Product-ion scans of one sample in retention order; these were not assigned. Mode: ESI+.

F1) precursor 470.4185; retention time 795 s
133.079,2% 142.115,2% 172.111,2% 174.144,2% 214.175,3% 227.196,11% 228.199,2% 242.207,3% 268.224,22% 269.227,3% 270.239,100% 271.242,17% 272.245,2% 283.172,2% 286.236,4% 288.249,7% 298.270,4% 326.303,5% 452.408,1% 466.500,2% 467.369,4% 467.501,1%

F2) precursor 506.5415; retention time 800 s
239.233,7% 240.236,1% 256.260,8% 257.263,1% 266.281,17% 267.284,3% 268.296,100% 269.300,19% 270.304,2% 366.371,1% 380.386,1% 394.402,1% 408.418,1% 422.434,1% 436.450,1% 504.513,5%

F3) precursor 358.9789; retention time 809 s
142.118,9% 172.127,11% 174.143,19% 229.968,10% 239.964,23% 241.963,8% 246.180,7% 261.216,8% 275.196,15% 277.213,11% 279.229,16% 280.260,12% 283.172,30% 292.222,26% 293.227,14% 294.239,9% 296.258,13% 311.163,7% 315.938,13% 316.222,15% 318.238,11% 355.241,7% 355.279,100% 356.243,12% 356.283,59% 357.233,9% 357.259,58% 358.978,73%

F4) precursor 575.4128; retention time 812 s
122.091,2% 133.079,3% 205.100,4% 241.214,2% 283.260,3% 291.229,4% 327.200,3% 371.224,7% 372.230,10% 373.230,4% 529.377,5% 530.374,3% 542.353,2% 555.411,3% 571.418,4% 571.460,7% 571.495,3% 571.549,3% 572.414,5% 572.461,8% 572.513,2% 572.552,2% 572.606,3% 573.401,4% 573.432,4% 573.475,6% 573.505,11% 575.410,100%

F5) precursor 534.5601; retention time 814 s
151.091,2% 239.233,3% 240.236,1% 256.259,3% 257.261,1% 266.281,1% 268.297,10% 269.300,2% 278.244,1% 280.263,1% 282.272,1% 294.313,1% 296.257,1% 296.328,55% 297.331,9% 298.335,2% 363.791,1% 396.382,1% 408.419,1% 408.786,1% 422.434,1% 450.464,1% 515.490,1% 531.387,23% 531.456,2% 532.390,8% 532.544,2% 534.560,100%

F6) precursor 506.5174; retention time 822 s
239.233,8% 240.236,1% 256.260,10% 257.263,2% 266.281,28% 267.284,6% 268.296,100% 269.300,19% 270.304,2% 366.371,1% 380.387,1% 394.402,2% 408.418,2% 422.434,2% 436.449,1% 504.513,9%

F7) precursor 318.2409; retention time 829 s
113.956,24% 120.073,23% 133.924,36% 142.116,28% 153.059,25% 155.990,91% 175.002,35% 175.978,32% 183.997,38% 185.010,46% 185.029,29% 191.017,24% 191.034,29% 199.020,35% 212.052,27% 218.065,24% 219.169,100% 221.124,27% 224.232,27% 241.093,24% 255.230,31% 264.138,27% 269.123,35% 274.062,38% 280.296,35% 315.132,27% 315.177,87% 316.301,25%

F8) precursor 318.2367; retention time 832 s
142.117,40% 145.096,18% 155.990,41% 159.152,18% 162.123,22% 167.987,19% 169.089,18% 171.015,20% 183.996,29% 198.084,19% 219.171,66% 220.174,22% 223.061,26% 229.099,22% 230.139,19% 238.087,22% 255.228,51% 269.172,19% 274.065,22% 292.170,18% 302.066,40% 304.179,23% 305.175,18% 314.278,19% 315.175,100% 316.181,19% 316.211,19% 318.241,28%

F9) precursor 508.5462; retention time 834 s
239.232,6% 240.236,1% 256.260,10% 257.263,2% 266.281,12% 267.284,5% 268.297,100% 269.300,20% 270.304,2% 380.387,1% 394.402,1% 408.418,1% 422.435,1% 436.450,1% 504.514,3% 505.516,3% 506.529,94% 508.544,56%

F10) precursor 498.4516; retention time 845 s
133.079,3% 158.148,3% 158.958,3% 177.107,3% 226.946,5% 227.196,11% 242.206,5% 255.227,9% 262.250,5% 264.264,14% 266.281,10% 270.240,100% 271.243,22% 272.246,3% 283.173,4% 288.251,10% 298.271,95% 299.274,17% 316.282,10% 326.303,7% 366.258,5% 371.160,9% 372.164,2% 480.434,2% 494.529,11% 495.400,3% 495.532,11% 496.537,3%

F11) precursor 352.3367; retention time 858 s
117.086,22% 129.107,16% 137.101,100% 137.957,14% 138.107,21% 164.868,50% 168.862,23% 169.863,15% 175.867,14% 184.858,13% 192.834,13% 196.857,22% 200.864,12% 202.867,27% 203.860,24% 210.875,22% 220.858,13% 231.865,26% 237.833,17% 239.864,16% 252.871,22% 254.864,94% 255.867,18% 258.859,25% 259.859,21% 272.876,20% 273.802,14% 312.996,13%

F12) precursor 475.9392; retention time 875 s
137.101,86% 190.868,7% 198.956,4% 217.027,14% 219.027,10% 231.868,4% 233.173,100% 234.174,11% 235.825,5% 237.035,5% 244.789,4% 246.847,4% 262.858,5% 269.150,11% 289.783,5% 289.971,4% 318.787,5% 330.766,4% 331.940,4% 333.726,4% 342.768,4% 351.070,7% 351.738,5% 359.977,4% 365.701,4% 371.753,5% 396.777,4% 397.022,7%

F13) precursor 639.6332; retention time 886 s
119.029,3% 133.043,4% 256.249,2% 311.307,13% 312.313,2% 313.272,2% 329.319,10% 330.325,3% 331.329,4% 388.305,2% 405.319,2% 481.665,2% 507.316,16% 508.320,9% 509.321,3% 510.317,3% 518.713,2% 525.332,2% 536.670,2% 548.729,2% 557.808,2% 565.699,2% 593.357,3% 605.427,23% 606.429,12% 607.430,7% 608.431,2% 639.629,100%

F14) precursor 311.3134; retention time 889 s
123.076,29% 147.861,22% 162.826,42% 164.870,46% 165.016,24% 172.857,34% 180.864,30% 181.046,22% 184.867,24% 185.866,26% 185.887,100% 185.943,22% 197.794,43% 198.031,22% 200.864,93% 201.122,22% 201.859,24% 201.884,34% 203.900,58% 207.826,31% 209.867,25% 211.887,24% 218.840,28% 245.857,34% 262.864,26% 284.788,27% 294.835,24% 300.183,25%

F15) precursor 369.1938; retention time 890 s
129.048,18% 215.972,87% 216.973,34% 222.885,16% 227.124,100% 233.173,24% 244.788,32% 249.862,21% 265.855,25% 269.856,17% 280.261,22% 282.859,22% 282.901,19% 284.866,19% 288.748,22% 289.816,16% 294.840,19% 294.910,22% 300.841,21% 306.789,16% 307.858,20% 311.865,46% 312.883,27% 313.860,19% 314.768,16% 330.847,31% 331.389,16% 347.816,36%

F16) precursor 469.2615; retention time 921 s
169.997,38% 215.971,87% 232.893,44% 240.074,47% 293.887,39% 296.161,49% 311.853,42% 311.938,37% 317.798,47% 335.188,66% 338.185,100% 339.188,53% 342.869,38% 349.752,41% 359.719,38% 361.760,54% 367.776,41% 367.813,40% 371.907,37% 385.197,53% 386.722,44% 409.795,59% 425.220,53% 430.212,38% 436.890,42% 446.782,45% 450.245,47% 451.211,71%

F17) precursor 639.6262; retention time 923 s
119.027,29% 133.043,36% 135.042,19% 139.140,16% 150.036,17% 157.135,49% 160.135,17% 171.152,50% 173.147,19% 194.994,17% 209.008,21% 226.867,16% 241.229,40% 251.268,16% 277.110,22% 291.121,23% 302.875,18% 309.288,26% 310.300,16% 311.310,100% 312.311,25% 327.308,21% 329.320,98% 330.324,30% 507.313,29% 508.318,20% 605.428,49% 606.430,34%

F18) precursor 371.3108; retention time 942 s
137.101,25% 156.970,32% 158.979,32% 160.985,30% 171.873,27% 174.948,27% 175.947,28% 181.829,27% 184.856,30% 192.956,100% 193.866,26% 201.917,26% 202.953,57% 217.831,31% 235.827,44% 238.035,29% 248.017,26% 251.779,24% 255.842,26% 260.834,31% 261.817,24% 268.850,24% 273.874,30% 274.854,25% 277.012,25% 295.819,26% 320.221,31% 330.404,26%

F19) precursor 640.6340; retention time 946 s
115.088,11% 119.029,33% 129.102,10% 133.045,28% 134.045,14% 135.023,13% 157.132,16% 171.152,11% 209.008,18% 210.986,9% 212.021,9% 213.157,10% 213.199,24% 227.216,13% 282.123,10% 283.281,11% 307.118,11% 309.291,14% 311.309,100% 312.314,13% 329.321,71% 346.807,10% 371.314,15% 507.316,30% 538.905,10% 605.430,16% 606.435,17% 607.429,17%

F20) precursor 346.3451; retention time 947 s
126.098,38% 147.024,52% 157.099,39% 200.028,38% 214.871,39% 218.003,41% 218.061,40% 227.196,63% 230.909,38% 232.825,40% 234.863,43% 235.201,40% 246.859,60% 255.831,58% 257.028,39% 263.821,100% 265.857,94% 273.838,40% 276.891,40% 281.141,41% 287.800,49% 300.278,39% 301.838,53% 305.910,61% 307.057,40% 312.303,42% 325.287,76% 326.289,40%

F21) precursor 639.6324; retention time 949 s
119.029,37% 121.025,18% 129.105,19% 133.044,58% 143.118,24% 171.150,27% 179.996,15% 187.145,14% 189.160,15% 195.999,17% 199.183,30% 209.008,21% 241.229,19% 277.105,16% 292.127,18% 301.286,15% 307.118,17% 309.301,23% 311.309,100% 329.323,55% 330.325,23% 429.726,15% 445.092,15% 468.853,16% 507.314,67% 605.423,58% 606.435,15% 639.630,32%

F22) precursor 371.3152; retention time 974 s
165.084,57% 167.029,35% 179.176,39% 193.953,36% 215.971,100% 227.124,42% 246.854,31% 255.171,32% 258.859,36% 258.950,33% 261.014,32% 270.001,49% 280.850,37% 282.276,30% 288.816,45% 310.937,33% 311.309,35% 311.856,33% 312.851,33% 313.354,32% 326.148,37% 326.752,30% 331.810,57% 332.846,33% 334.810,37% 353.249,35% 368.382,40% 369.293,33%

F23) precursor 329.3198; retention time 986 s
123.112,40% 149.051,30% 155.063,35% 181.938,31% 183.025,31% 184.101,41% 210.915,34% 228.011,38% 229.210,31% 235.830,34% 238.844,34% 243.938,35% 244.791,43% 244.879,31% 245.833,34% 246.855,51% 247.058,31% 247.238,41% 248.856,35% 250.966,33% 254.866,49% 266.851,33% 271.287,33% 280.864,35% 281.885,32% 285.277,100% 305.141,41% 307.959,42%

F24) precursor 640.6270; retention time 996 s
119.029,29% 133.043,48% 135.041,14% 139.140,13% 149.039,32% 171.150,41% 176.148,13% 185.168,13% 187.144,28% 194.994,19% 199.180,16% 250.255,14% 277.106,14% 295.277,28% 307.116,20% 311.311,89% 312.311,28% 329.320,100% 330.322,37% 331.299,17% 331.325,14% 342.862,14% 371.318,18% 422.795,15% 508.315,23% 605.429,33% 606.435,24% 607.433,19%

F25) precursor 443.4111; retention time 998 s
137.103,23% 181.126,39% 191.084,22% 199.001,25% 217.853,28% 227.214,30% 233.173,23% 300.828,29% 312.868,23% 328.064,26% 335.920,29% 337.203,23% 338.188,29% 339.842,26% 343.866,25% 344.118,28% 351.794,29% 354.177,24% 368.857,23% 369.970,23% 372.197,25% 400.753,28% 401.258,26% 402.065,30% 402.206,35% 406.177,34% 407.185,26% 443.406,100%

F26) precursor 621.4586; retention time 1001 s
183.061,6% 236.825,6% 285.258,7% 291.891,8% 311.132,7% 330.063,6% 425.718,6% 455.921,6% 459.781,6% 507.317,58% 508.322,20% 509.317,7% 513.690,7% 519.535,7% 536.674,6% 553.293,7% 559.683,7% 563.081,6% 577.894,6% 578.840,6% 594.391,7% 595.661,7% 598.988,6% 605.427,100% 605.612,7% 606.427,64% 607.426,28% 608.434,8%

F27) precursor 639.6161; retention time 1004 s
129.102,14% 133.044,30% 149.040,15% 157.134,18% 167.164,10% 170.138,8% 171.150,14% 185.167,11% 189.163,16% 194.991,16% 199.183,13% 201.180,8% 213.197,9% 217.193,8% 241.230,15% 287.272,13% 293.121,9% 311.309,100% 312.312,10% 313.287,10% 329.319,28% 330.325,25% 371.312,23% 507.316,22% 508.317,17% 513.124,9% 605.425,35% 607.429,14%

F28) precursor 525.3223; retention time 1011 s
107.896,100% 136.984,37% 141.104,26% 158.138,27% 171.152,27% 172.856,27% 183.988,28% 184.047,24% 187.978,34% 194.989,33% 198.027,37% 200.982,53% 232.872,26% 291.122,25% 291.803,27% 296.883,29% 298.853,28% 307.024,26% 330.823,32% 330.948,25% 339.142,26% 378.726,25% 395.152,26% 406.740,25% 418.083,27% 441.801,25% 449.889,27% 460.713,26%

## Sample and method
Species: Aspergillus nidulans
Acquired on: impact II
Run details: method: Bruker impact II; medium: AF6; strain: FGSC A4
Data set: Aspergillus nidulans FGSC A4 in different media
